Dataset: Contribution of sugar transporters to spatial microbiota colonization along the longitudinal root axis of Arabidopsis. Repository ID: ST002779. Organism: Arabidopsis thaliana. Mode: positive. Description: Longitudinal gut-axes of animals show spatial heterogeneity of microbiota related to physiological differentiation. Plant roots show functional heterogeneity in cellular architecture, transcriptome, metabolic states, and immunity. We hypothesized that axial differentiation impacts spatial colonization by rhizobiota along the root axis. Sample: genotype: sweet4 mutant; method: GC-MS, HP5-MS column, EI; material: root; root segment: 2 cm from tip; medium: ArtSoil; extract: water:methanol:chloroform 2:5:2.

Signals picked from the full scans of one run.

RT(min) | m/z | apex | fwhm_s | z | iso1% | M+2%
18.25 | 259.1 | 3.0e3 | 2 | - | - | -
18.25 | 421.2 | 2.5e3 | 2 | 1 | 37 | 24
18.25 | 262.0 | 2.4e3 | 2 | - | - | -
18.25 | 169.0 | 1.5e3 | 3 | - | - | -
18.25 | 306.1 | 1.4e3 | 2 | - | - | -
18.25 | 263.0 | 1.3e3 | 2 | - | - | -
18.25 | 204.1 | 5.3e3 | 3 | - | - | -
18.25 | 84.0 | 1.6e3 | 3 | - | - | -
18.26 | 299.0 | 2.7e3 | 3 | 1 | 33 | 21
18.26 | 387.1 | 1.6e3 | 2 | 1 | 38 | -
18.36 | 145.1 | 2.2e3 | 2 | - | - | -
18.36 | 369.3 | 3.2e3 | 1 | 1 | 39 | 10
18.36 | 132.0 | 3.2e3 | 2 | - | - | -
18.37 | 218.1 | 2.7e3 | 3 | - | - | -
18.41 | 307.1 | 1.5e3 | 2 | 1 | 34 | 18
18.46 | 331.1 | 1.5e3 | 9 | - | - | -
18.48 | 182.0 | 1.5e3 | 2 | - | - | -
18.52 | 197.0 | 1.8e3 | 2 | 1 | 22 | -
18.55 | 315.1 | 1.0e4 | 2 | 1 | 29 | 23
18.55 | 299.1 | 1.0e4 | 2 | 1 | 28 | 17
18.55 | 217.1 | 7.8e3 | 7 | - | - | -
18.55 | 191.0 | 6.2e3 | 3 | 1 | 23 | -
18.55 | 319.1 | 5.3e3 | 2 | - | - | -
18.55 | 343.1 | 2.0e3 | 2 | 1 | 35 | -
18.55 | 246.0 | 1.8e3 | 2 | - | - | -
18.55 | 387.1 | 5.1e3 | 2 | 1 | 34 | -
18.55 | 389.1 | 2.7e3 | 2 | 1 | 34 | 27
18.55 | 320.1 | 2.4e3 | 2 | - | - | -
18.55 | 305.1 | 2.1e3 | 2 | - | - | -
18.55 | 243.0 | 1.5e3 | 3 | - | - | -
18.55 | 142.9 | 1.3e3 | 5 | - | - | -
18.56 | 332.1 | 1.4e3 | 2 | - | - | -
18.56 | 204.1 | 6.6e3 | 2 | - | - | -
18.56 | 361.1 | 2.1e3 | 2 | 1 | 37 | -
18.57 | 105.0 | 1.9e3 | 51 | - | - | -
18.63 | 221.1 | 3.8e3 | 2 | 1 | 25 | 18
18.63 | 295.1 | 1.5e3 | 2 | - | - | -
18.64 | 204.1 | 9.2e3 | 2 | - | - | -
18.64 | 361.1 | 3.4e3 | 2 | 1 | 37 | 18
18.64 | 205.0 | 2.6e3 | 2 | - | - | -
18.64 | 206.1 | 1.4e3 | 2 | - | - | -
18.70 | 245.0 | 2.0e3 | 1 | - | - | -
18.71 | 201.0 | 1.6e3 | 2 | - | - | -
18.72 | 129.0 | 3.6e3 | 3 | - | - | -
18.73 | 83.0 | 1.5e3 | 4 | - | - | -
18.77 | 205.0 | 3.6e3 | 2 | - | - | -
18.77 | 245.1 | 2.2e3 | 2 | - | - | -
18.77 | 401.1 | 1.6e3 | 2 | 1 | 32 | -
18.77 | 430.2 | 4.6e3 | 2 | 1 | 35 | 24
18.77 | 360.1 | 4.3e3 | 1 | 1 | 40 | 26
18.77 | 520.3 | 2.6e3 | 2 | 1 | 44 | -
18.77 | 519.2 | 1.4e3 | 1 | - | - | -
18.78 | 189.0 | 1.5e3 | 3 | - | - | -
18.89 | 165.1 | 4.9e3 | 2 | 1 | 17 | -
18.94 | 169.0 | 1.5e3 | 2 | - | - | -
18.95 | 361.1 | 6.0e3 | 2 | 1 | 38 | 20
18.95 | 275.1 | 1.5e3 | 1 | 1 | 26 | 20
19.00 | 204.1 | 8.6e3 | 2 | - | - | -
19.03 | 273.1 | 2.3e3 | 2 | - | - | -
19.04 | 363.1 | 2.0e3 | 2 | - | - | -
19.04 | 157.0 | 1.9e3 | 3 | - | - | -
19.04 | 383.3 | 1.4e3 | 1 | 1 | 34 | -
19.06 | 116.0 | 2.3e3 | 2 | - | - | -
19.06 | 117.0 | 6.3e3 | 3 | 1 | 17 | -
19.06 | 161.0 | 1.6e3 | 2 | - | - | -
19.10 | 110.0 | 1.4e3 | 4 | - | - | -
19.10 | 103.0 | 8.0e3 | 3 | 1 | 15 | -
19.10 | 169.0 | 6.5e3 | 2 | 1 | 18 | 16
19.10 | 129.0 | 5.8e3 | 2 | - | - | -
19.10 | 200.1 | 3.7e3 | 2 | - | - | -
19.10 | 100.0 | 3.1e3 | 2 | - | - | -
19.10 | 319.1 | 2.8e3 | 2 | 1 | 36 | 18
19.10 | 173.0 | 2.6e3 | 2 | - | - | -
19.10 | 219.1 | 2.4e3 | 3 | - | - | -
19.10 | 156.0 | 2.2e3 | 2 | - | - | -
19.10 | 229.0 | 2.1e3 | 1 | - | - | -
19.10 | 82.0 | 1.9e3 | 2 | - | - | -
19.10 | 245.0 | 1.7e3 | 2 | - | - | -
19.10 | 143.0 | 1.7e3 | 3 | - | - | -
19.10 | 244.0 | 1.5e3 | 2 | - | - | -
19.10 | 201.0 | 1.3e3 | 2 | - | - | -
19.10 | 172.1 | 1.1e4 | 2 | - | - | -
19.10 | 271.1 | 5.2e3 | 2 | 1 | 28 | 18
19.10 | 218.1 | 5.1e3 | 2 | - | - | -
19.10 | 289.1 | 3.4e3 | 2 | 1 | 26 | 27
19.10 | 84.1 | 3.0e3 | 2 | - | - | -
19.10 | 184.0 | 2.3e3 | 3 | - | - | -
19.10 | 206.0 | 1.5e3 | 3 | - | - | -
19.10 | 305.1 | 1.3e3 | 2 | - | - | -
19.10 | 155.0 | 1.3e3 | 2 | - | - | -
19.11 | 243.1 | 5.0e3 | 2 | - | - | -
19.11 | 205.1 | 3.9e3 | 3 | - | - | -
19.11 | 331.1 | 2.4e3 | 2 | 1 | 37 | -
19.11 | 189.0 | 2.3e3 | 2 | - | - | -
19.11 | 157.0 | 1.9e3 | 3 | - | - | -
19.11 | 192.0 | 1.5e3 | 3 | - | - | -
19.12 | 279.0 | 1.7e3 | 2 | - | - | -
19.12 | 295.1 | 8.1e3 | 2 | 1 | 29 | 23
19.12 | 222.1 | 7.0e3 | 2 | - | - | -
19.12 | 223.0 | 4.6e3 | 2 | 1 | 17 | 10
19.12 | 267.0 | 4.3e3 | 2 | - | - | -
19.12 | 145.0 | 1.7e3 | 2 | - | - | -
19.13 | 341.0 | 7.7e3 | 2 | 1 | 33 | 23
19.13 | 503.2 | 7.1e3 | 2 | 1 | 49 | -
19.13 | 431.1 | 4.6e3 | 2 | 1 | 37 | 17
19.13 | 415.0 | 3.7e3 | 2 | 1 | 40 | -
19.13 | 400.9 | 3.2e3 | 2 | 1 | 32 | -
19.13 | 369.1 | 3.1e3 | 2 | 1 | 41 | -
19.13 | 505.1 | 2.9e3 | 2 | 1 | 40 | -
19.13 | 324.9 | 2.2e3 | 2 | 1 | 35 | -
19.13 | 265.0 | 2.1e3 | 2 | - | - | -
19.13 | 339.0 | 1.3e3 | 2 | - | - | -
19.13 | 327.0 | 3.3e3 | 2 | 1 | 29 | -
19.13 | 267.9 | 1.5e3 | 2 | - | - | -
19.13 | 399.0 | 1.5e3 | 2 | - | - | -
19.18 | 424.3 | 2.4e3 | 1 | 1 | 32 | -
19.18 | 409.2 | 2.7e3 | 2 | 1 | 33 | 15
19.22 | 299.0 | 1.9e3 | 5 | - | - | -
19.27 | 361.1 | 1.5e3 | 2 | 1 | 37 | -
19.32 | 206.0 | 1.5e3 | 2 | - | - | -
19.33 | 205.0 | 2.0e3 | 7 | - | - | -
19.33 | 116.0 | 1.6e3 | 3 | - | - | -
19.33 | 203.0 | 1.7e3 | 2 | - | - | -
19.33 | 371.3 | 8.8e3 | 2 | 1 | 23 | 10
19.33 | 239.1 | 2.1e3 | 2 | 1 | 22 | -
19.45 | 299.0 | 1.6e3 | 2 | - | - | -
19.45 | 361.2 | 2.8e3 | 2 | 1 | 37 | 15
19.51 | 157.0 | 1.9e3 | 2 | - | - | -
19.51 | 70.0 | 1.9e3 | 2 | - | - | -
19.51 | 218.1 | 7.1e3 | 2 | - | - | -
19.51 | 232.1 | 4.8e3 | 2 | - | - | -
19.51 | 221.0 | 3.4e3 | 2 | - | - | -
19.51 | 128.0 | 2.9e3 | 2 | - | - | -
19.51 | 219.1 | 2.7e3 | 2 | - | - | -
19.51 | 273.1 | 1.8e3 | 2 | - | - | -
19.51 | 233.1 | 1.7e3 | 1 | - | - | -
19.51 | 100.0 | 1.6e3 | 2 | - | - | -
19.51 | 101.9 | 1.4e3 | 3 | - | - | -
19.51 | 246.1 | 5.9e3 | 2 | - | - | -
19.51 | 355.1 | 2.2e3 | 2 | - | - | -
19.51 | 247.0 | 2.0e3 | 2 | - | - | -
19.51 | 260.1 | 1.9e3 | 2 | 1 | 23 | 24
19.51 | 295.1 | 1.8e3 | 1 | 1 | 29 | 27
19.51 | 373.2 | 1.8e3 | 2 | - | - | -
19.51 | 68.0 | 1.7e3 | 2 | - | - | -
19.51 | 142.0 | 1.6e3 | 2 | - | - | -
19.51 | 346.1 | 1.5e3 | 2 | - | - | -
19.51 | 258.0 | 1.4e3 | 2 | - | - | -
19.52 | 345.1 | 2.3e3 | 2 | - | - | -
19.52 | 179.0 | 1.7e3 | 2 | - | - | -
19.52 | 158.0 | 1.7e3 | 2 | - | - | -
19.58 | 132.0 | 3.5e3 | 2 | - | - | -
19.58 | 117.0 | 5.8e3 | 2 | - | - | -
19.58 | 145.0 | 2.2e3 | 2 | - | - | -
19.58 | 397.4 | 3.3e3 | 2 | 1 | 32 | -
19.65 | 66.9 | 2.0e3 | 50 | - | - | -
19.66 | 87.0 | 1.4e3 | 2 | - | - | -
19.66 | 205.1 | 2.2e3 | 2 | - | - | -
19.66 | 204.1 | 6.2e3 | 2 | - | - | -
19.76 | 129.0 | 6.6e3 | 2 | - | - | -
19.95 | 242.0 | 1.3e3 | 1 | - | - | -
19.95 | 321.1 | 5.4e3 | 2 | 1 | 24 | 21
19.95 | 177.0 | 3.7e3 | 2 | 1 | 22 | -
19.95 | 247.1 | 3.7e3 | 2 | 1 | 20 | -
19.95 | 81.0 | 3.4e3 | 2 | - | - | -
19.95 | 150.0 | 2.8e3 | 4 | - | - | -
19.95 | 89.0 | 2.6e3 | 2 | - | - | -
19.95 | 109.0 | 2.4e3 | 2 | - | - | -
19.95 | 102.0 | 2.3e3 | 2 | - | - | -
19.95 | 292.1 | 2.3e3 | 2 | - | - | -
19.95 | 156.0 | 2.2e3 | 2 | - | - | -
19.95 | 161.0 | 1.9e3 | 2 | - | - | -
19.95 | 151.0 | 1.9e3 | 2 | - | - | -
19.95 | 153.0 | 1.8e3 | 2 | - | - | -
19.95 | 99.0 | 1.7e3 | 2 | - | - | -
19.95 | 289.0 | 1.6e3 | 2 | - | - | -
19.95 | 139.0 | 1.4e3 | 2 | - | - | -
19.96 | 245.1 | 1.2e4 | 2 | 1 | 28 | -
19.96 | 320.2 | 1.2e4 | 2 | - | - | -
19.96 | 257.1 | 1.1e4 | 2 | 1 | 28 | -
19.96 | 157.0 | 1.1e4 | 2 | 1 | 16 | 21
19.96 | 229.1 | 1.0e4 | 2 | - | - | -
19.96 | 231.1 | 1.0e4 | 2 | - | - | -
19.96 | 155.1 | 8.0e3 | 2 | - | - | -
19.96 | 305.1 | 7.5e3 | 2 | - | - | -
19.96 | 203.1 | 7.2e3 | 2 | - | - | -
19.96 | 291.1 | 5.1e3 | 2 | - | - | -
19.96 | 401.0 | 4.8e3 | 2 | 1 | 41 | 24
19.96 | 206.1 | 4.7e3 | 2 | - | - | -
19.96 | 101.0 | 4.2e3 | 2 | - | - | -
19.96 | 347.1 | 3.9e3 | 2 | - | - | -
19.96 | 306.1 | 3.8e3 | 2 | - | - | -
19.96 | 190.1 | 3.7e3 | 2 | - | - | -
19.96 | 233.1 | 3.7e3 | 2 | - | - | -
19.96 | 232.1 | 3.6e3 | 2 | - | - | -
19.96 | 293.1 | 3.5e3 | 2 | 1 | 28 | -
19.96 | 163.0 | 3.4e3 | 2 | 1 | 17 | -
19.96 | 324.9 | 3.1e3 | 2 | - | - | -
19.96 | 317.1 | 2.8e3 | 2 | - | - | -
19.96 | 116.0 | 2.7e3 | 2 | - | - | -
19.96 | 227.1 | 2.7e3 | 2 | - | - | -
19.96 | 435.2 | 2.6e3 | 2 | - | - | -
19.96 | 260.1 | 2.3e3 | 2 | - | - | -
19.96 | 141.0 | 2.3e3 | 2 | - | - | -
19.96 | 175.0 | 2.1e3 | 2 | - | - | -
19.96 | 346.1 | 2.0e3 | 2 | - | - | -
19.96 | 303.1 | 1.9e3 | 2 | - | - | -
19.96 | 433.1 | 1.7e3 | 2 | 1 | 34 | -
19.96 | 327.9 | 1.7e3 | 2 | - | - | -
19.96 | 269.0 | 1.6e3 | 3 | - | - | -
19.96 | 187.0 | 1.5e3 | 2 | - | - | -
19.96 | 460.9 | 1.4e3 | 2 | - | - | -
19.96 | 341.0 | 9.6e3 | 2 | 1 | 36 | -
19.96 | 143.0 | 7.8e3 | 2 | 1 | 19 | -
19.96 | 259.1 | 6.4e3 | 2 | - | - | -
19.96 | 267.0 | 5.9e3 | 2 | - | - | -
19.96 | 369.1 | 5.4e3 | 2 | 1 | 38 | 25
19.96 | 215.1 | 5.3e3 | 2 | - | - | -
19.96 | 345.1 | 5.0e3 | 2 | - | - | -
19.96 | 415.0 | 4.3e3 | 2 | 1 | 43 | -
19.96 | 145.0 | 4.1e3 | 2 | - | - | -
19.96 | 265.0 | 4.0e3 | 2 | 1 | 28 | -
19.96 | 450.2 | 4.0e3 | 2 | - | - | -
19.96 | 327.0 | 3.9e3 | 2 | - | - | -
19.96 | 504.1 | 3.8e3 | 1 | - | - | -
19.96 | 142.0 | 3.3e3 | 2 | - | - | -
19.96 | 183.0 | 3.3e3 | 2 | - | - | -
19.96 | 343.0 | 3.2e3 | 2 | 1 | 37 | -
19.96 | 113.0 | 3.2e3 | 2 | - | - | -
19.96 | 241.1 | 3.1e3 | 2 | - | - | -
19.96 | 199.0 | 2.7e3 | 2 | 1 | 22 | -
19.96 | 279.0 | 2.5e3 | 2 | - | - | -
19.96 | 173.0 | 2.5e3 | 2 | - | - | -
19.96 | 255.0 | 2.4e3 | 2 | - | - | -
19.96 | 307.1 | 2.4e3 | 2 | - | - | -
19.96 | 201.0 | 2.1e3 | 2 | - | - | -
19.96 | 318.1 | 2.1e3 | 2 | - | - | -
19.96 | 399.0 | 2.0e3 | 2 | - | - | -
19.96 | 268.0 | 1.9e3 | 2 | - | - | -
19.96 | 359.1 | 1.7e3 | 2 | - | - | -
19.96 | 339.0 | 1.6e3 | 2 | - | - | -
19.96 | 181.0 | 1.6e3 | 2 | - | - | -
19.96 | 417.0 | 1.6e3 | 2 | - | - | -
19.96 | 348.1 | 1.5e3 | 2 | - | - | -
19.96 | 503.1 | 6.9e3 | 2 | - | - | -
19.96 | 505.1 | 2.8e3 | 2 | 1 | 40 | -
19.97 | 270.1 | 1.7e3 | 1 | - | - | -
19.98 | 197.0 | 4.3e3 | 2 | - | - | -
20.00 | 284.1 | 1.8e3 | 2 | - | - | -
20.01 | 83.0 | 4.0e3 | 2 | - | - | -
20.01 | 71.0 | 3.7e3 | 2 | - | - | -
20.01 | 159.0 | 2.4e3 | 2 | 1 | 19 | -
20.01 | 70.0 | 2.4e3 | 2 | - | - | -
20.01 | 139.1 | 2.1e3 | 2 | - | - | -
20.01 | 172.0 | 1.9e3 | 1 | - | - | -
20.01 | 109.0 | 1.8e3 | 2 | - | - | -
20.01 | 82.0 | 1.8e3 | 2 | - | - | -
20.01 | 297.2 | 1.5e3 | 2 | - | - | -
20.01 | 156.0 | 1.5e3 | 3 | - | - | -
20.01 | 123.0 | 1.4e3 | 2 | - | - | -
20.01 | 201.1 | 6.4e3 | 2 | 1 | 24 | -
20.01 | 313.2 | 4.6e3 | 2 | 1 | 29 | -
20.01 | 213.1 | 4.1e3 | 2 | 1 | 21 | -
20.01 | 329.2 | 4.1e3 | 1 | 1 | 33 | -
20.01 | 111.1 | 3.6e3 | 2 | - | - | -
20.01 | 145.0 | 3.3e3 | 2 | - | - | -
20.01 | 85.1 | 2.9e3 | 2 | - | - | -
20.01 | 247.1 | 2.9e3 | 2 | 1 | 28 | -
20.01 | 98.0 | 2.7e3 | 2 | - | - | -
20.01 | 84.0 | 2.5e3 | 2 | - | - | -
20.01 | 99.0 | 1.7e3 | 2 | - | - | -
20.01 | 246.1 | 1.7e3 | 2 | - | - | -
20.01 | 112.0 | 1.7e3 | 2 | - | - | -
20.01 | 68.0 | 1.3e3 | 2 | - | - | -
20.02 | 95.0 | 3.2e3 | 2 | - | - | -
20.09 | 246.1 | 2.7e3 | 2 | - | - | -
20.10 | 129.0 | 7.1e3 | 3 | - | - | -
20.10 | 213.1 | 5.0e3 | 2 | 1 | 21 | -
20.10 | 159.1 | 4.1e3 | 2 | 1 | 20 | -
20.10 | 145.1 | 4.0e3 | 2 | - | - | -
20.10 | 247.1 | 3.9e3 | 2 | 1 | 23 | -
20.10 | 113.0 | 3.1e3 | 2 | - | - | -
20.10 | 91.0 | 3.0e3 | 3 | - | - | -
20.10 | 231.1 | 2.7e3 | 2 | - | - | -
20.10 | 109.1 | 2.6e3 | 2 | - | - | -
20.10 | 228.1 | 2.0e3 | 2 | - | - | -
20.10 | 469.3 | 1.7e3 | 2 | 1 | 42 | 18
20.10 | 313.2 | 7.4e3 | 2 | 1 | 26 | 14
20.10 | 111.1 | 6.8e3 | 2 | - | - | -
20.10 | 329.3 | 6.7e3 | 2 | 1 | 32 | -
20.10 | 83.1 | 6.1e3 | 2 | - | - | -
20.10 | 132.0 | 4.5e3 | 3 | - | - | -
20.10 | 95.0 | 4.1e3 | 2 | - | - | -
20.10 | 70.1 | 3.4e3 | 2 | - | - | -
20.10 | 143.0 | 3.2e3 | 3 | - | - | -
20.10 | 84.0 | 3.1e3 | 3 | - | - | -
20.10 | 169.0 | 2.6e3 | 3 | - | - | -
20.10 | 297.2 | 2.5e3 | 2 | 1 | 23 | -
20.10 | 82.0 | 2.4e3 | 3 | - | - | -
20.10 | 229.1 | 2.4e3 | 2 | - | - | -
20.10 | 173.0 | 2.4e3 | 3 | - | - | -
20.10 | 123.0 | 1.8e3 | 2 | - | - | -
20.10 | 170.0 | 1.7e3 | 2 | - | - | -
20.10 | 110.0 | 1.4e3 | 3 | - | - | -
20.10 | 117.0 | 7.5e3 | 4 | - | - | -
20.10 | 71.1 | 6.1e3 | 2 | - | - | -
20.10 | 85.1 | 4.8e3 | 3 | - | - | -
20.10 | 98.0 | 3.8e3 | 2 | - | - | -
20.10 | 156.1 | 2.7e3 | 2 | - | - | -
20.10 | 139.1 | 2.7e3 | 2 | - | - | -
20.10 | 172.1 | 2.5e3 | 2 | - | - | -
20.10 | 67.0 | 2.5e3 | 12 | - | - | -
20.10 | 215.1 | 1.9e3 | 3 | 1 | 23 | -
20.10 | 171.0 | 1.9e3 | 2 | - | - | -
20.10 | 238.2 | 1.7e3 | 1 | - | - | -
20.10 | 125.0 | 1.5e3 | 2 | - | - | -
20.11 | 201.1 | 1.0e4 | 2 | 1 | 22 | -
20.11 | 97.0 | 5.3e3 | 2 | - | - | -
20.11 | 185.1 | 5.0e3 | 2 | 1 | 23 | 12
20.11 | 156.0 | 3.0e3 | 3 | - | - | -
20.11 | 81.0 | 3.0e3 | 3 | - | - | -
20.11 | 112.0 | 3.0e3 | 2 | - | - | -
20.11 | 99.0 | 2.4e3 | 2 | - | - | -
20.11 | 367.3 | 1.6e3 | 2 | 1 | 38 | -
20.11 | 157.0 | 2.1e3 | 3 | - | - | -
20.11 | 296.1 | 2.0e3 | 1 | - | - | -
20.11 | 386.3 | 1.9e3 | 2 | 1 | 39 | -
20.11 | 154.0 | 1.6e3 | 2 | - | - | -
20.11 | 118.0 | 1.3e3 | 3 | - | - | -
20.14 | 363.1 | 1.6e3 | 2 | 1 | 27 | -
20.19 | 203.0 | 1.3e3 | 3 | - | - | -
20.32 | 221.0 | 2.7e3 | 2 | - | - | -
20.33 | 295.0 | 1.4e3 | 2 | - | - | -
20.36 | 67.0 | 1.5e3 | 2 | - | - | -
20.45 | 399.3 | 3.3e3 | 1 | 1 | 26 | -
20.51 | 242.0 | 1.5e3 | 2 | - | - | -
20.51 | 314.1 | 1.3e3 | 2 | - | - | -
20.53 | 156.0 | 2.0e3 | 2 | - | - | -
20.53 | 452.0 | 1.6e3 | 2 | - | - | -
20.53 | 218.0 | 3.6e3 | 2 | - | - | -
20.53 | 451.1 | 3.3e3 | 2 | - | - | -
20.53 | 373.0 | 1.9e3 | 2 | - | - | -
20.53 | 178.9 | 1.5e3 | 4 | - | - | -
20.53 | 389.0 | 1.7e3 | 2 | - | - | -
20.56 | 202.0 | 1.5e3 | 4 | - | - | -
20.57 | 71.1 | 1.1e4 | 2 | - | - | -
20.57 | 113.1 | 6.3e3 | 2 | 1 | 14 | -
20.57 | 166.0 | 2.6e3 | 2 | - | - | -
20.57 | 125.0 | 2.2e3 | 2 | - | - | -
20.57 | 111.0 | 1.9e3 | 3 | - | - | -
20.57 | 112.1 | 1.2e4 | 2 | - | - | -
20.57 | 70.1 | 1.2e4 | 2 | - | - | -
20.57 | 83.1 | 6.4e3 | 2 | - | - | -
20.57 | 98.1 | 5.0e3 | 2 | - | - | -
20.57 | 84.1 | 5.0e3 | 2 | - | - | -
20.57 | 143.1 | 4.4e3 | 2 | 1 | 17 | -
20.57 | 97.0 | 3.9e3 | 3 | - | - | -
20.57 | 203.0 | 3.3e3 | 2 | - | - | -
20.57 | 139.0 | 3.3e3 | 2 | - | - | -
20.57 | 297.2 | 2.7e3 | 2 | 1 | 26 | -
20.57 | 157.0 | 2.3e3 | 2 | - | - | -
20.57 | 82.1 | 2.0e3 | 2 | - | - | -
20.57 | 121.0 | 1.8e3 | 2 | - | - | -
20.57 | 138.0 | 1.6e3 | 2 | - | - | -
20.58 | 158.1 | 2.8e3 | 2 | - | - | -
20.58 | 184.0 | 2.0e3 | 2 | - | - | -
20.58 | 315.1 | 1.6e3 | 2 | - | - | -
20.58 | 99.0 | 1.5e3 | 5 | - | - | -
20.58 | 169.1 | 2.6e3 | 2 | - | - | -
20.58 | 116.0 | 2.0e3 | 2 | - | - | -
20.58 | 243.1 | 2.0e3 | 2 | - | - | -
20.58 | 271.1 | 1.9e3 | 2 | 1 | 31 | -
20.58 | 130.1 | 1.9e3 | 1 | - | - | -
20.58 | 161.0 | 1.5e3 | 2 | - | - | -
20.62 | 155.0 | 1.5e3 | 2 | - | - | -
20.66 | 129.0 | 4.8e3 | 2 | - | - | -
20.66 | 231.0 | 1.4e3 | 2 | - | - | -
20.66 | 243.1 | 2.7e3 | 2 | - | - | -
20.66 | 143.0 | 1.8e3 | 3 | - | - | -
20.66 | 305.1 | 1.6e3 | 2 | - | - | -
20.66 | 236.0 | 1.4e3 | 1 | - | - | -
20.66 | 169.0 | 3.5e3 | 2 | - | - | -
20.66 | 189.0 | 2.2e3 | 2 | - | - | -
20.66 | 245.1 | 1.9e3 | 2 | - | - | -
20.66 | 451.2 | 1.6e3 | 1 | 1 | 42 | -
20.66 | 160.0 | 1.6e3 | 2 | - | - | -
20.67 | 271.1 | 3.0e3 | 2 | - | - | -
20.67 | 494.2 | 2.5e3 | 2 | 1 | 42 | 27
20.67 | 333.1 | 2.3e3 | 2 | 1 | 34 | 29
20.67 | 319.2 | 2.3e3 | 2 | - | - | -
20.71 | 160.0 | 1.6e3 | 2 | - | - | -
20.71 | 132.0 | 4.0e3 | 2 | - | - | -
20.71 | 117.0 | 6.6e3 | 2 | - | - | -
20.71 | 425.4 | 3.2e3 | 2 | 1 | 32 | 13
20.71 | 145.0 | 3.1e3 | 3 | - | - | -
20.71 | 362.1 | 2.3e3 | 2 | - | - | -
20.73 | 295.1 | 1.1e4 | 2 | 1 | 33 | 24
20.73 | 369.1 | 6.0e3 | 2 | 1 | 40 | 24
20.73 | 401.0 | 3.4e3 | 2 | 1 | 36 | -
20.73 | 265.0 | 3.1e3 | 2 | - | - | -
